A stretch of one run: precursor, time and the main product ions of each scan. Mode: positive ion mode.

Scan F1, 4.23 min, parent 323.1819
-----
> 323.1823/100
> 319.0327/18
> 81.0660/15
> 183.1445/15
> 279.2244/9
> 250.0036/9
> 321.2670/9
> 236.1035/8
> 277.2173/8
> 301.0082/8
> 149.1294/8
> 91.0515/7
> 265.0457/7
> 301.0306/7
-----

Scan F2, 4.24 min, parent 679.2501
-----
> 365.1372/100
> 337.1063/56
> 366.1407/23
> 338.1077/18
> 365.2313/6
> 677.4016/5
> 363.2159/4
> 339.1129/4
> 367.1501/3
> 147.0796/3
> 366.1901/3
> 363.2543/3
> 367.2109/3
> 676.3387/3
-----

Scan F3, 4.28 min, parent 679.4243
-----
> 679.4243/100
> 365.1390/20
> 337.1068/11
> 366.1382/4
> 338.1091/2
> 677.3679/2
> 339.2536/1
> 507.2721/1
> 353.0935/1
> 365.2759/1
> 365.2335/1
> 363.2089/1
> 327.2108/1
> 677.3356/1
-----

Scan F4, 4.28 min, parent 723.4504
-----
> 723.4497/100
> 407.2403/5
> 721.4508/1
> 408.2451/1
> 405.2199/1
> 412.2343/1
> 720.4232/1
> 721.3859/1
> 227.2010/1
> 365.2420/1
> 89.0511/1
> 227.1246/1
> 457.7253/1
> 407.1967/1
-----

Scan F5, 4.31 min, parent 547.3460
-----
> 547.3478/100
> 545.1981/20
> 305.1584/11
> 337.1027/9
> 425.1767/7
> 545.3041/6
> 545.3557/3
> 426.1893/2
> 227.1221/1
> 544.3342/1
> 163.0750/1
> 526.2230/1
> 149.0576/1
> 430.2724/1
-----

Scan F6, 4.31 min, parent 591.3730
-----
> 591.3716/100
> 337.1037/7
> 589.3552/5
> 469.2116/4
> 589.2265/3
> 588.3994/2
> 133.0808/2
> 169.1223/2
> 589.4222/2
> 589.2822/2
> 333.2085/2
> 269.1663/1
> 337.2414/1
> 338.1088/1
-----

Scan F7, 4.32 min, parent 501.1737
-----
> 501.1729/100
> 381.1531/74
> 261.1298/50
> 382.1583/20
> 199.1706/13
> 498.2295/11
> 383.1568/5
> 262.1339/5
> 499.2309/5
> 481.3456/4
> 359.1806/4
> 499.3430/3
> 498.3691/3
> 295.2202/3
-----

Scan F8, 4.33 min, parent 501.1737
-----
> 501.1739/100
> 381.1540/89
> 261.1319/83
> 262.1376/19
> 382.1565/14
> 498.2310/13
> 199.1659/9
> 343.2249/8
> 383.1680/8
> 485.3228/7
> 499.2357/7
> 125.0900/7
> 498.3443/7
> 285.1946/6
-----

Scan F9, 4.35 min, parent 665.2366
-----
> 351.1212/100
> 337.1062/71
> 352.1257/26
> 338.1061/9
> 353.1237/7
> 663.3857/5
> 663.4294/4
> 353.2287/2
> 353.1896/2
-----

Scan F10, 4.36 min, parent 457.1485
-----
> 457.1483/100
> 337.1254/71
> 217.1041/56
> 218.1033/11
> 199.1721/9
> 338.1274/8
> 455.2661/8
> 193.1136/7
> 440.1987/7
> 406.2101/6
> 135.1163/6
> 443.2809/6
> 222.0923/5
> 284.0679/5
-----

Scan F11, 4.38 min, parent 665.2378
-----
> 351.1211/100
> 337.1057/91
> 352.1258/41
> 663.4280/37
> 338.1118/22
> 662.3818/7
> 184.0736/7
> 165.9854/5
> 172.0947/5
> 352.2340/4
> 153.1291/4
> 279.0423/4
> 366.1634/4
> 533.3569/4
-----

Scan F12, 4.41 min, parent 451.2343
-----
> 371.2776/100
> 449.2909/26
> 372.2811/14
> 451.2374/9
> 107.0862/5
> 291.1588/5
> 274.2001/4
> 448.3027/4
> 165.0910/3
> 197.0105/3
> 395.2002/3
> 277.2146/3
> 290.1701/3
> 328.1169/3
-----

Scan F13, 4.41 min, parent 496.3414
-----
> 496.3440/100
> 184.0733/57
> 494.3188/20
> 104.1038/18
> 335.2170/15
> 493.2741/14
> 415.3002/13
> 416.3021/12
> 475.2813/12
> 185.0706/11
> 184.0534/10
> 191.1086/10
> 417.3168/10
> 159.0787/9
-----

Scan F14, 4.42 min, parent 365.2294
-----
> 365.2317/100
> 363.2498/16
> 225.1607/10
> 243.1027/10
> 363.2189/9
> 363.2853/9
> 306.6642/8
> 293.2323/7
> 177.1253/7
> 199.1660/7
> 282.1277/7
> 363.1284/6
> 135.0357/6
> 203.1002/6
-----

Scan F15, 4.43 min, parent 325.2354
-----
> 325.2357/100
> 156.9860/9
> 213.0540/6
> 307.2688/6
> 323.2220/6
> 305.2443/4
> 323.1553/4
> 111.1135/3
> 163.1505/3
> 265.2497/3
> 135.1099/3
> 251.1664/3
> 138.9854/3
> 267.1343/3
-----

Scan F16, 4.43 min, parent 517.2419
-----
> 517.2410/100
> 515.3154/9
> 515.3791/7
> 515.2136/6
> 515.2568/5
> 261.1095/4
> 514.2832/4
> 327.2162/4
> 337.1092/3
> 412.2796/3
> 401.0989/3
> 424.1785/3
> 437.3473/3
> 102.0633/3
-----

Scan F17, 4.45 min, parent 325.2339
-----
> 325.2364/100
> 237.1607/10
> 307.2631/10
> 149.0937/10
> 138.9753/10
> 259.2095/10
> 81.0674/9
> 119.0839/9
> 109.0985/9
> 259.1073/9
> 139.0772/9
> 197.1226/9
> 117.0523/8
> 161.0930/8
-----

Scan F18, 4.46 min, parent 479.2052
-----
> 479.2017/100
> 477.3188/10
> 476.3665/8
> 266.9954/7
> 477.2815/7
> 125.0591/7
> 419.3232/7
> 403.8740/6
> 181.1186/5
> 308.2917/5
> 153.0893/5
> 203.1447/5
> 228.1221/5
> 366.2234/5
-----

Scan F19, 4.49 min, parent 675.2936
-----
> 365.1366/100
> 366.1396/23
> 333.1465/13
> 337.1061/5
> 367.1437/3
> 334.1494/3
-----

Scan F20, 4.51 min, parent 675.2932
-----
> 365.1365/100
> 366.1399/24
> 333.1470/14
> 334.1487/3
> 367.1419/3
-----

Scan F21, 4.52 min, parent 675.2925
-----
> 365.1365/100
> 366.1404/20
> 333.1469/11
> 337.1042/7
> 334.1507/5
> 365.2686/4
> 363.2489/2
> 367.1413/2
-----

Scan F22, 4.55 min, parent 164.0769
-----
> 105.0302/100
> 164.0777/32
> 106.0344/15
-----

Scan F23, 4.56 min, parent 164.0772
-----
> 105.0303/100
> 164.0774/39
> 106.0328/11
-----

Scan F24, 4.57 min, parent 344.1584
-----
> 163.0738/100
> 105.0302/14
> 164.0771/10
-----

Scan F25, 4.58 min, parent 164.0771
-----
> 105.0298/100
> 164.0764/36
> 106.0342/12
-----

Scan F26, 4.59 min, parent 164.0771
-----
> 105.0299/100
> 164.0772/38
> 106.0335/12
-----

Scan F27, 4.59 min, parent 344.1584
-----
> 163.0738/100
> 105.0301/14
> 164.0769/10
-----

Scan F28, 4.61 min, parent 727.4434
-----
> 727.4348/100
> 724.9567/14
> 725.4568/12
> 133.0838/9
> 469.3521/6
> 177.1116/5
> 89.0554/5
> 291.2347/4
> 247.2068/4
> 199.1234/3
> 724.4218/3
> 382.1093/3
> 221.1360/3
> 243.1497/2
-----

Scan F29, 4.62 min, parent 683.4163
-----
> 683.4087/100
> 365.1358/23
> 366.1415/15
> 680.9349/11
> 681.4319/9
> 133.0829/6
> 89.0553/6
> 337.1026/6
> 177.1083/5
> 680.4064/4
> 367.1420/4
> 338.1103/4
> 672.9164/3
> 291.2310/3
-----

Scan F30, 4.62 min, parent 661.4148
-----
> 365.1361/100
> 133.0829/48
> 659.4142/38
> 658.9092/34
> 291.2345/26
> 177.1073/20
> 89.0558/19
> 366.1398/17
> 221.1404/14
> 657.9155/12
> 658.3854/12
> 265.1626/11
> 155.0978/10
> 210.1162/10
-----

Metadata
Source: Homo sapiens
Instrument: maXis
Study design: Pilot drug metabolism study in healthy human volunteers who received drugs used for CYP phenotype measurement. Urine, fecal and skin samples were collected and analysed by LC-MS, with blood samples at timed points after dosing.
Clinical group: healthy
Material: skin
Dataset: DrugMetabolism
Tags: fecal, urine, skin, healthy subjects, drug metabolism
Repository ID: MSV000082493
